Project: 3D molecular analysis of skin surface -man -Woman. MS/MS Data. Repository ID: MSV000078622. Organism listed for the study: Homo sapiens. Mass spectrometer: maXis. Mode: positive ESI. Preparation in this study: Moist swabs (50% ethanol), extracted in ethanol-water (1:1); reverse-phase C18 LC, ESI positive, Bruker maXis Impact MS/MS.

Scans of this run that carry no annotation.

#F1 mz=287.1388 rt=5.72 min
97.1331 88
105.0701 78
123.1124 71
144.1012 53
176.0840 56
191.1421 53
193.9931 92
225.0866 90
226.1209 100
227.2025 71
229.1355 22
245.0061 39
247.1352 73
263.0000 19
268.2316 85
268.2805 58

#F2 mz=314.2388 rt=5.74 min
118.8874 66
120.8878 54
129.0496 36
152.8203 75
170.9615 33
180.9955 67
196.0822 80
196.1352 48
212.1031 100
222.0900 20
239.1970 59
277.2202 49
280.2271 34
285.2836 85
294.2233 62
295.1628 34
295.2039 80
296.2969 77
297.1973 69
297.2350 51
299.0287 51
299.1871 75
311.7676 85
312.2703 67
312.2949 66

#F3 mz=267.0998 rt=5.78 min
99.9702 69
116.0596 81
121.0411 100
121.1068 18
130.9967 42
135.1127 66
174.9871 74
177.0042 47
178.1154 42
191.1779 66
192.9680 74
205.1242 64
217.0562 77
221.0354 90
224.8986 63
228.9037 53
231.2098 87
249.1573 95
251.1940 63
265.1428 89
265.1695 64
265.2414 48

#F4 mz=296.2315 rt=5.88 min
93.0444 66
111.0905 41
117.0911 62
123.1148 57
140.9911 64
141.1258 57
161.1381 51
162.1400 45
164.9319 64
167.0370 50
180.1132 50
188.8134 62
215.1460 50
215.1781 32
217.1883 34
224.8272 88
235.1730 55
235.2126 38
237.1058 74
237.1854 46
237.2299 88
239.2373 35
240.1462 80
250.0064 51
257.1463 46
258.2517 54
258.2773 70
260.9709 65
277.1774 47
288.0638 39
292.1620 30
294.2032 100
294.2509 53

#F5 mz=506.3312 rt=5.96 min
177.1102 83
184.0796 97
184.1066 67
196.1297 59
221.1390 57
238.1456 79
238.1978 69
285.1694 64
291.1965 57
295.2039 62
307.1883 69
325.2709 59
326.1904 78
327.2300 72
344.7680 88
359.1491 59
371.1814 59
385.1875 81
397.2120 78
400.3777 62
424.1041 60
435.8817 76
446.2090 55
461.2576 100
469.3540 52
483.9569 86
486.1967 59
486.3679 66
487.3333 74
492.1432 69
503.2909 52
503.3308 59
504.1358 64
504.2910 88
504.3293 90

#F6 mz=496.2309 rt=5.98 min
104.1175 81
119.0848 77
121.1024 73
124.9988 49
125.0477 65
132.0992 63
139.1138 76
144.1084 63
167.0008 49
169.0982 59
184.0734 100
225.1404 88
245.1525 67
255.9888 55
277.2268 61
283.1832 53
287.1893 61
295.1457 56
303.1761 56
316.2357 60
332.7684 47
353.1174 73
356.1531 55
362.2369 64
367.1335 71
375.2528 59
394.0332 47
435.2175 48
445.3265 61
477.3118 48
480.3487 63
486.8198 83
490.2464 55
493.2695 56
494.3141 49
494.5477 61

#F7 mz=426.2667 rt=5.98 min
109.1003 58
115.0370 67
119.0850 83
120.1079 73
123.1080 67
164.0843 52
185.0014 64
194.9885 52
242.9885 52
248.1938 86
254.2152 100
271.1371 59
294.1926 61
297.0600 56
307.2621 63
309.2426 58
322.3021 64
326.1436 69
326.2155 66
329.2852 86
333.2151 67
337.2049 92
338.3534 55
364.6651 70
365.1860 53
367.2082 61
383.1664 53
399.7305 56
402.3529 59
406.1823 53
407.2659 66
409.1598 66
420.1296 73
423.7433 72
424.2597 53
424.3574 67

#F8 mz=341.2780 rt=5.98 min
101.9761 43
102.0303 53
111.0694 75
115.0626 100
148.1186 50
150.8804 39
163.0839 50
169.9741 72
227.1305 56
247.0757 51
251.2002 29
252.7450 24
254.0121 53
275.8434 46
285.2062 47
289.2164 74
296.2993 57
297.0806 79
297.3105 53
297.8014 31
308.3718 36
310.7739 47
321.2026 53
338.7599 60
339.2520 42
339.3169 36

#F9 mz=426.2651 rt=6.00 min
77.0535 39
95.0846 47
115.0349 55
125.0946 67
147.1128 56
162.9722 43
188.1576 57
188.9364 44
199.0026 40
215.1867 53
215.9084 67
217.1149 49
228.1185 43
244.2188 51
245.1714 49
257.0568 59
259.1479 35
303.1660 53
307.2660 100
307.3001 63
308.2941 83
322.0987 60
322.3203 51
325.0701 48
332.2388 68
351.1384 68
357.1493 40
384.1802 41
385.2341 44
388.1849 52
406.1705 52
406.2989 68
407.3024 47
411.3045 57
424.2887 52
424.3584 41

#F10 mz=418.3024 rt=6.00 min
102.0887 42
133.0844 62
136.9185 48
189.1499 36
195.1026 40
203.1339 47
204.1052 38
207.0671 38
215.1692 35
226.2258 42
231.1978 48
268.0656 51
296.2684 48
308.1868 38
327.2013 38
327.2373 57
336.1535 43
350.0093 53
353.2149 31
355.1512 43
356.3540 100
357.1456 40
366.2367 33
373.3318 40
375.1721 61
401.3499 67
401.8463 33
403.2559 37
409.7440 47
410.3807 58
415.3586 46
415.8049 30
416.2433 39
416.3309 60
416.3477 34
416.3572 45

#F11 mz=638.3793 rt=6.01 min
114.0976 36
142.9379 34
179.0330 33
201.1250 49
213.2497 42
227.1960 32
271.2061 33
284.9108 44
293.2173 44
300.1760 34
323.2141 50
325.1382 35
375.1606 38
378.2352 34
399.2812 34
400.3796 64
401.3837 34
441.1955 34
444.3927 34
451.2935 41
488.4426 41
495.0793 32
563.4219 37
587.6699 45
591.3664 40
623.4211 44
625.3207 50
635.2031 40
635.3795 100
636.4073 54
636.8699 68

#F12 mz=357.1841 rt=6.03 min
112.1355 22
134.8607 30
153.0567 39
197.0953 23
212.0917 39
237.2405 21
239.1633 27
260.3025 25
269.2482 58
270.2499 26
271.2159 17
272.0162 14
287.2266 28
294.2065 25
295.2246 32
296.3008 39
298.1795 23
301.1147 31
301.1526 31
301.8369 23
313.1844 23
314.1971 26
314.3101 26
315.1857 21
332.2026 21
338.3464 73
340.3371 33
342.3336 31
354.3583 17
354.9413 26
355.1484 100
355.2338 28
355.3088 23
355.3699 54

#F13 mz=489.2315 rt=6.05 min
124.0527 69
135.0803 82
146.9655 53
150.1236 60
156.1050 55
209.1513 89
218.9308 66
242.7622 61
265.1053 65
266.1237 56
274.1867 71
278.2190 60
287.2298 71
323.3821 100
329.2419 71
346.1773 65
352.1346 65
354.1729 94
355.1623 55
357.1604 63
365.1497 63
373.2278 61
387.9652 63
401.2280 61
406.1743 53
409.1317 82
411.2195 92
429.2672 81
436.5134 71
446.1921 95
448.1954 61
469.2590 68
486.7628 90
487.2982 84
487.3458 58
487.6634 63

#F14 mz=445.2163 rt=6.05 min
112.0511 32
115.9824 95
129.0790 79
143.8911 67
155.0872 57
173.0732 84
175.0608 46
177.1128 46
209.0477 40
268.0199 71
275.1564 68
309.1657 59
313.3227 70
329.2599 65
347.1815 48
356.3485 41
356.6867 38
365.1480 46
366.1222 30
371.1852 60
377.2564 35
383.1548 54
384.8356 46
385.2144 43
389.3580 59
401.3357 100
417.2262 32
431.2818 76
438.2156 54
442.3079 56
443.1873 68
443.2567 62

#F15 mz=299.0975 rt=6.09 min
92.8717 49
123.0970 78
127.0745 51
150.0432 54
150.9099 42
153.0838 43
173.0838 59
186.2189 37
196.1799 48
222.9750 53
229.0031 48
241.1062 49
251.2382 52
256.8208 58
257.0664 48
257.2435 100
258.8660 20
264.2539 49
265.2675 43
280.2502 52
288.0772 43
297.2455 45
297.2970 36

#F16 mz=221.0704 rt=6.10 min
133.1007 57
138.0667 41
141.0454 49
144.8333 27
161.0967 100
179.1189 46
204.1080 22

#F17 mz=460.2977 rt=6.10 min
108.8573 59
128.0816 73
139.0740 79
163.1120 57
173.0942 77
203.1396 61
257.0919 89
257.9606 100
267.7622 59
268.3068 68
273.1367 66
283.2504 82
309.2429 62
372.2095 93
376.1789 71
378.1926 71
387.2836 57
397.1804 43
402.3612 48
412.3909 71
415.2735 68
439.2622 52
444.7642 86
447.2187 61
450.1780 48
451.7375 86
457.2743 46
457.3637 48
458.3091 59

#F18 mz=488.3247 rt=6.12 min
135.0781 64
144.0775 79
147.1225 74
182.9393 95
193.1174 76
227.1277 64
237.1639 91
240.9456 71
245.8855 78
255.1110 60
258.9909 67
271.1471 69
313.2701 81
313.2948 83
327.1870 59
344.2174 76
349.1721 79
353.2224 71
355.1288 60
362.2297 76
371.1586 69
401.1605 59
406.1706 62
408.1222 62
416.2393 59
424.7111 97
427.3153 59
428.2209 79
444.7055 74
447.3282 90
455.3401 90
459.3493 100
485.2495 93
485.2946 67
485.4381 84
486.3198 60

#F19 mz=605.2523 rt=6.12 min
167.0730 35
208.1195 42
233.8289 29
235.0966 29
245.7451 37
259.9751 33
283.0294 27
294.2235 31
296.2342 30
320.1801 34
320.8570 29
331.2167 32
333.1464 31
334.1497 41
338.2000 31
368.1702 30
371.2391 28
457.2999 27
486.3242 27
512.8286 32
516.7163 27
548.1087 28
551.3236 37
553.2739 29
557.3353 31
561.3454 33
564.3860 34
567.3383 31
569.3850 29
578.2617 28
584.3747 28
589.3936 28
591.7828 46
594.3417 38
601.3569 41
603.4066 100

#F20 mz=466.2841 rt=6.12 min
123.0441 77
124.0816 93
180.9447 66
201.1702 93
212.1149 64
229.0574 84
229.1447 100
231.1767 93
240.9857 73
243.0880 80
245.1403 91
247.0197 68
251.0711 84
253.1313 73
259.2088 61
277.2403 75
293.0402 73
298.3480 71
306.1429 61
321.1672 62
321.2386 71
323.2284 62
334.2043 70
351.1310 89
358.1464 93
365.1500 73
406.3952 73
415.3019 82
419.1678 73
420.1871 73
421.2688 96
425.2014 66
427.2989 100
430.1215 64
463.4017 66
466.2851 64

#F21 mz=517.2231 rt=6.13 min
123.1103 65
199.0925 79
208.1252 67
211.0670 79
218.9722 58
227.0558 63
277.9399 67
283.1902 65
293.1663 91
300.1830 68
306.0838 63
317.1355 60
333.1391 77
339.3795 100
343.2142 58
349.1647 77
365.1331 95
365.2396 68
378.2043 77
383.7591 65
392.1632 88
402.3492 95
402.3812 61
410.0382 93
419.1274 67
425.2034 89
456.9978 60
457.2063 77
460.1558 91
473.2989 61
478.0909 63
503.3455 63
510.8026 77
514.4072 68
515.2697 60
515.3465 75

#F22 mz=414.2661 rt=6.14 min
125.1324 30
131.0082 24
135.1105 30
149.1304 23
151.1496 22
166.1097 29
174.1038 25
212.8198 20
250.0788 25
254.2503 24
281.2516 24
282.2641 27
293.2072 21
295.2592 100
296.1966 20
296.2822 27
298.9499 25
310.3148 24
311.3217 31
327.3418 21
332.9902 25
333.1609 28
339.1156 30
341.1527 19
345.3560 24
348.0092 24
350.2216 24
351.1608 26
352.2208 23
353.1963 21
359.2738 25
363.6819 32
371.1564 26
397.2915 26
412.2455 27
412.2819 32

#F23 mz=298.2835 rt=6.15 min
105.9062 64
124.9900 58
151.1129 100
157.1936 82
165.1339 78
186.2163 58
203.1056 95
207.1731 55
209.1141 84
212.0917 60
213.0812 95
219.8005 42
237.1180 75
237.2191 71
253.1947 60
257.2654 75
266.1467 82
283.1701 76
291.6791 11
296.0835 73
296.3507 53

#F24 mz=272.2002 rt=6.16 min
109.1031 66
135.0087 57
136.1093 35
137.0257 53
142.1229 49
146.8836 44
171.1360 33
195.0860 53
204.9306 59
211.2058 51
221.1510 51
222.0694 31
225.1854 34
225.2272 52
253.2232 65
255.2330 100
256.2439 54
257.2452 22

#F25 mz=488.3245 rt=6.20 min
114.1040 60
114.9410 55
148.0969 67
163.0638 47
190.0295 61
223.1346 49
224.1443 49
227.2087 43
229.0755 49
257.1526 54
263.1390 42
265.1444 51
268.2319 45
269.1779 42
274.1737 49
292.2333 54
303.2042 46
307.1676 46
321.3492 54
336.1390 54
338.3446 47
346.1960 43
365.1407 100
380.2273 43
389.2601 61
393.1644 47
394.1521 71
397.2360 47
397.6685 43
399.1820 52
400.1932 52
439.7379 47
464.1603 40
469.3111 55
474.3603 40
485.2013 54

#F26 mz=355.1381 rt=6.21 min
89.0584 21
107.0684 86
136.8836 14
144.9867 22
151.1080 21
187.0283 100
189.0281 18
223.0551 28
240.2325 20
263.2326 12
275.2532 32
275.3184 4
276.2698 21
280.9574 7
284.1689 16
291.1886 28
295.2827 21
313.2947 19
314.0561 11
314.1090 25
321.2065 13
323.6543 17
332.3114 15
353.2339 17
353.2781 18
353.3421 4
355.1363 14

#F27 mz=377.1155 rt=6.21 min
76.0974 6
125.9888 8
128.8395 4
137.0932 7
140.0215 3
152.8253 7
164.0819 6
171.0449 4
184.8879 5
185.1207 5
189.1280 5
201.0968 6
206.1517 5
217.0915 9
225.1764 6
273.1860 3
279.1656 6
285.7882 6
286.9906 5
290.3143 4
290.8605 5
297.1014 4
297.2406 100
297.6780 4
298.2407 10
299.2458 12
300.2554 3
300.9213 4
319.9771 6
324.1701 7
338.2146 5
364.2323 5
375.2399 4
375.2760 5

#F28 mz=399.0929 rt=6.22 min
87.1103 4
91.0604 7
95.0923 5
102.0867 4
109.1033 8
137.8376 7
179.2221 5
196.1548 5
196.1883 5
209.1227 4
227.1337 4
231.9762 4
262.9453 7
264.0049 5
264.2766 5
269.2399 5
282.0192 5
283.2643 100
284.2628 5
285.9932 5
293.1015 5
296.2945 18
297.3042 12
298.1245 5
319.2264 6
322.3417 4
338.0646 7
338.3389 5
351.2503 7
351.7204 6
365.7494 7
379.3120 4
396.3400 5
397.1764 5
397.3007 4

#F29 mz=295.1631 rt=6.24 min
105.0682 24
125.0969 24
133.1054 28
151.1105 31
152.1127 33
160.1357 100
161.1407 18
171.1127 32
179.1423 30
183.1009 32
183.1359 18
186.1294 19
190.7903 21
203.1596 24
208.1454 25
209.0249 22
209.1314 34
213.2614 21
217.2001 31
222.1140 27
239.2835 21
240.1832 20
250.0946 28
259.2057 23
264.9922 17
265.2125 24
269.0377 22
270.0898 39
276.2439 24
277.2212 77
278.2321 38
288.1584 33
293.1391 24
293.2107 28
293.2492 79
295.1666 20

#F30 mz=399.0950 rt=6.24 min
102.0908 9
109.0984 15
126.0559 13
142.9403 8
157.1837 8
236.1292 11
239.1296 11
247.0698 11
247.7460 13
249.8114 8
255.1651 8
260.9902 11
277.0151 12
277.0714 10
283.1601 13
283.2633 100
283.3075 9
284.2630 10
286.0551 6
294.3192 13
296.2947 27
298.3034 15
300.1716 15
300.3521 12
314.9527 10
319.2941 10
326.3525 16
338.3552 10
340.3923 11
349.3136 11
357.1420 7
397.2717 9
397.3869 9

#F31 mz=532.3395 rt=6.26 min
167.0808 77
167.1091 68
193.1258 77
204.1281 83
224.1444 92
225.1556 78
227.1981 70
241.1126 68
251.2952 88
266.1566 100
269.1617 68
286.7784 87
305.2002 80
316.1618 60
320.3334 98
339.3373 75
365.1675 68
369.1907 75
369.2366 60
370.2507 60
406.2591 60
421.2650 88
439.2000 73
444.0973 72
471.2016 80
488.8117 87
494.0263 78
495.0974 85
495.2790 72
495.7973 93
499.2598 67
516.3729 65
529.3374 70
529.6476 88
530.2214 65
530.3535 87

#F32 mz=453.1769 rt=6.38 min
127.9037 53
147.0452 62
158.9426 43
179.1715 38
185.1288 45
191.1863 54
225.8548 38
227.2025 100
279.2088 42
324.1056 53
333.1500 45
343.2437 60
369.1599 42
371.1647 34
374.1635 47
387.2601 42
392.1797 51
393.1767 35
412.1848 39
413.0621 37
413.2724 41
437.3248 34
438.2992 56
450.2921 35
450.7905 47
451.2417 47
451.2766 35

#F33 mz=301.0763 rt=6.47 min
92.9062 24
95.0826 32
115.0328 53
139.1116 57
141.0903 72
167.0909 56
169.1220 58
190.0267 67
239.1233 67
247.2323 26
251.0584 72
254.2058 14
257.2547 100
285.2636 32
298.3376 54

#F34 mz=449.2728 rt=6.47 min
118.1119 75
145.0993 53
153.0961 53
155.1046 55
165.0469 55
173.0783 56
177.1149 60
221.1450 62
233.8623 77
236.1321 58
242.1116 55
251.1593 55
253.3118 64
257.2483 56
283.1770 58
289.1591 62
302.9754 64
311.2023 74
314.8995 53
316.7174 66
323.1819 67
355.2188 69
355.6878 82
367.8533 55
403.9195 67
406.1745 85
406.2066 51
406.3149 62
412.2212 56
415.3419 56
446.3148 58
446.4209 100
446.8610 71
447.2481 52
447.2994 62
447.4463 53

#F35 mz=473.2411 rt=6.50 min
121.0236 76
131.0969 59
153.0566 65
158.0155 60
168.0363 65
199.0558 56
237.2557 74
243.1531 100
247.1665 59
254.9361 56
255.1712 53
265.1345 40
296.0628 85
297.0430 43
301.2216 62
312.2844 79
347.1741 75
370.1430 47
428.3565 46
443.8034 46
449.2603 81
453.3164 49
455.2719 69
463.2815 47
466.3450 84
466.3751 62
466.8737 57
470.7951 43
471.2097 40
471.2751 71
471.3159 59
471.3524 57

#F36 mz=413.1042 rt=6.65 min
114.0912 39
132.1061 92
142.9378 33
145.9708 56
151.0986 45
155.0178 54
157.1012 32
227.1276 34
254.1391 45
271.1535 47
272.1573 30
283.2691 60
295.8848 31
309.2781 42
311.2951 100
312.2528 39
319.2334 48
350.0985 38
350.2661 30
353.0240 60
353.3756 34
357.1411 30
368.1128 35
371.1605 37
397.2953 47
410.3524 34
410.9492 41
411.0945 34
411.2976 34
411.3391 73

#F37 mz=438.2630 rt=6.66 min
86.9932 61
88.9758 63
98.9778 76
109.0983 73
133.0835 73
136.0443 71
144.0850 92
166.0891 86
167.0394 69
177.1102 68
195.1304 93
232.1307 97
243.1531 76
261.1572 64
265.1669 59
309.2723 86
315.1781 61
319.2832 69
331.1985 100
331.2238 59
335.2759 90
337.1832 68
351.7016 88
355.2862 71
375.2029 64
383.1666 61
391.2414 58
392.2261 90
402.2573 86
403.2878 68
415.1476 63
418.2555 76
421.3445 80
430.7654 76
435.7986 88
436.2724 63

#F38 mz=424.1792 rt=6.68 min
111.1156 42
121.0981 45
135.0063 58
136.1163 51
177.1235 42
191.1835 49
233.0778 45
237.1056 52
255.0950 47
261.7139 42
270.9799 46
291.2067 45
301.2700 40
324.3261 100
325.2028 40
325.3301 42
340.2269 73
357.2358 40
361.7449 40
382.8278 38
385.1776 75
413.2870 100
413.7985 40
416.2798 59
421.2836 46
422.2608 53
422.2956 58

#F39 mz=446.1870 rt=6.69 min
97.0998 17
136.0814 15
156.1349 15
157.1037 18
162.1399 18
165.0903 17
186.9311 18
191.8555 17
203.7783 16
213.2177 21
248.2096 19
261.1991 17
283.1700 16
287.9387 23
304.1651 19
309.2778 29
310.2825 41
311.2795 29
326.2516 19
332.0429 18
339.2548 17
340.3884 18
341.3511 17
363.3102 22
379.1724 18
391.1982 21
407.1979 15
427.3522 16
429.2798 15
435.7862 16
443.3368 100
443.3833 34
444.2620 23
444.3409 40
444.3977 15

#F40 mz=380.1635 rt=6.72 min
101.9621 49
105.0702 60
145.0897 51
195.1273 80
197.1232 48
203.1822 42
227.0678 51
239.0618 40
253.0648 71
263.1551 62
267.1573 56
270.1551 38
274.1704 73
277.2569 47
321.2457 42
339.0680 48
339.2585 41
339.7316 53
341.2135 100
349.0903 47
349.1982 60
359.2436 65
360.2288 47
362.2751 45
364.3007 54
369.7681 69
375.1953 56
376.1944 52
377.2644 58
377.3224 34
377.7365 60
378.2299 51
378.3144 61
